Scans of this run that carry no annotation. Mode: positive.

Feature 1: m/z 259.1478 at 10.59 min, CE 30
mz <- c(84.9595, 224.1148, 253.9505, 257.1261)
intensity <- c(10000, 6069, 8721, 7329)

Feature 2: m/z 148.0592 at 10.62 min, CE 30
mz <- c(63.0069, 73.0841, 82.0651, 89.0224)
intensity <- c(7583, 6509, 10000, 7354)

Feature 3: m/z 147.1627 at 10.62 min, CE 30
mz <- c(58.0655, 72.0810, 73.0842, 113.1155, 115.1402, 116.8440, 123.9643, 130.1426)
intensity <- c(476, 8701, 10000, 4353, 378, 354, 1354, 1931)

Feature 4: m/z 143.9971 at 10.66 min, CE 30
mz <- c(98.0602, 100.1812, 128.4698)
intensity <- c(10000, 7362, 7599)

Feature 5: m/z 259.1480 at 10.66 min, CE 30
mz <- c(84.9594, 115.9160, 203.2138, 253.9498)
intensity <- c(6396, 6191, 6274, 10000)

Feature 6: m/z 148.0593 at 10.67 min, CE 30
mz <- c(55.0547, 56.7154, 65.4709, 82.0655, 98.4120, 107.2257, 148.0599)
intensity <- c(10000, 4458, 4343, 4758, 4829, 5635, 6240)

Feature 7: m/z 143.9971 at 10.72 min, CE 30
mz <- c(74.9294, 98.0602)
intensity <- c(10000, 9395)

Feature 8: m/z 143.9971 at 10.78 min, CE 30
mz <- c(97.0786, 98.0602, 107.0278, 133.0856)
intensity <- c(6846, 10000, 7178, 7695)

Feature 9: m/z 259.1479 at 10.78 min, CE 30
mz <- c(56.2349, 68.0401, 74.2601, 84.9600, 136.3852, 137.0752, 216.7026, 216.7240)
intensity <- c(2732, 2482, 2634, 3645, 2563, 2646, 3408, 10000)

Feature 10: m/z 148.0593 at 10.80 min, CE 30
mz <- c(55.0547, 63.0067, 73.0841, 89.0221, 148.0591)
intensity <- c(8862, 10000, 6763, 8501, 9282)

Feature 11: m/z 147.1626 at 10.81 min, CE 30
mz <- c(56.0580, 72.0809, 73.0842, 75.0921, 83.0686, 87.0268, 88.0303, 93.9550, 113.1156, 123.9647, 127.8571, 130.1420)
intensity <- c(539, 8984, 10000, 454, 409, 479, 403, 379, 4502, 1763, 390, 1656)

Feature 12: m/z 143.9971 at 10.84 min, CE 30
mz <- c(78.4411, 98.0603, 99.8667)
intensity <- c(7908, 10000, 8642)

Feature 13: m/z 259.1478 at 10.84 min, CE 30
mz <- c(79.9251, 84.9598, 105.9982, 134.1735)
intensity <- c(7051, 10000, 6870, 5986)

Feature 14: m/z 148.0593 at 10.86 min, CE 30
mz <- c(55.0550, 63.0068, 63.7676, 89.7961, 94.4676, 148.0598)
intensity <- c(6821, 10000, 5312, 6411, 5879, 8291)

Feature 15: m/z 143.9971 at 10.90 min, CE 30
mz <- c(61.0713, 71.5587, 71.8659, 88.0763, 99.7401)
intensity <- c(8545, 8853, 9355, 10000, 7925)

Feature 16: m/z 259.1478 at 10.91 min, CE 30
mz <- c(63.3280, 74.7314, 89.8244, 99.5170, 130.9085, 136.3492, 176.9395, 216.7170)
intensity <- c(2133, 2205, 2036, 2010, 1948, 2113, 2157, 10000)

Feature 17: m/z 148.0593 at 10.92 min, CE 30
mz <- c(55.0546, 63.0064, 72.9756, 103.0376, 148.0602)
intensity <- c(10000, 6880, 5938, 6084, 9507)

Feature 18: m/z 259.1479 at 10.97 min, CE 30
mz <- c(51.7685, 54.0938, 71.2396, 88.8723, 90.7866, 195.8307, 216.7125)
intensity <- c(3005, 3223, 3352, 3486, 2966, 3750, 10000)

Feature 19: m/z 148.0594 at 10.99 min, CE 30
mz <- c(63.0069, 103.0380, 138.1435, 148.0598)
intensity <- c(6050, 7881, 4746, 10000)

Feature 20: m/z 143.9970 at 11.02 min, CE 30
mz <- c(98.0602, 134.1036, 135.1065)
intensity <- c(10000, 9092, 7705)

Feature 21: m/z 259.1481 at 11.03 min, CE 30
mz <- c(80.6444, 86.3507, 90.6966, 154.9693, 174.1610, 176.2204, 192.7484, 218.6756, 221.6887)
intensity <- c(6377, 6099, 5688, 10000, 6577, 7153, 5703, 9912, 6567)

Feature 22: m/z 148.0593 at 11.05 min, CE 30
mz <- c(63.0066, 65.0232, 82.0655, 126.9276, 148.0599)
intensity <- c(4329, 3691, 7363, 4041, 10000)

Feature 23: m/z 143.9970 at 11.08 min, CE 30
mz <- c(67.2597, 70.8203, 85.6776, 92.3902, 93.1636, 121.6613, 130.3681, 135.1888, 137.0616)
intensity <- c(8855, 9709, 10000, 8935, 8972, 9868, 8251, 9322, 8977)

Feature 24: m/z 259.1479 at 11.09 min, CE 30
mz <- c(54.4251, 56.2372, 66.7248, 84.9596, 96.2967, 107.4476, 126.4690, 154.9688, 155.0418, 165.2390, 216.7061, 227.4667)
intensity <- c(4666, 5225, 4722, 6895, 4976, 4932, 5635, 5713, 5308, 4944, 10000, 5503)

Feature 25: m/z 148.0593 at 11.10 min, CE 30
mz <- c(52.9828, 55.0544, 82.0655, 84.0449, 89.0223, 93.0797, 103.0380, 148.0601)
intensity <- c(6284, 9141, 8901, 9233, 10000, 7549, 7573, 9741)

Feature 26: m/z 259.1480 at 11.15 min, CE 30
mz <- c(57.5026, 59.7157, 65.9489, 69.5816, 109.6506, 154.9686, 168.1935, 178.3575)
intensity <- c(6572, 6924, 6709, 6597, 7637, 10000, 7183, 6558)

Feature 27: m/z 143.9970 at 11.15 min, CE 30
mz <- c(55.0979, 58.1524, 70.2395, 81.4819, 98.0602)
intensity <- c(5029, 4670, 4954, 4885, 10000)

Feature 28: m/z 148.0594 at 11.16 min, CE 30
mz <- c(55.0545, 56.1831, 59.7441, 64.8181, 68.2575, 86.6132, 148.0592)
intensity <- c(10000, 5508, 6401, 5635, 6270, 5938, 7642)

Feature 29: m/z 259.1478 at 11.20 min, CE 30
mz <- c(55.1456, 88.6592, 99.1216, 154.9692)
intensity <- c(5967, 5220, 5874, 10000)

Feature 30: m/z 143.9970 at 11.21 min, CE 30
mz <- c(64.3272, 83.3292, 89.5563, 89.9976, 96.5589, 98.0601, 140.5147, 141.6747)
intensity <- c(2469, 2729, 2627, 2312, 2380, 10000, 2686, 2866)

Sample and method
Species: Arabidopsis thaliana
Mass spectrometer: Thermo Q Exactive HF hybrid Orbitrap
Method: HILIC amide, positive mode
Material: plant tissue
Data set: Arabidopsis Nit1 knockout metabolomics
Repository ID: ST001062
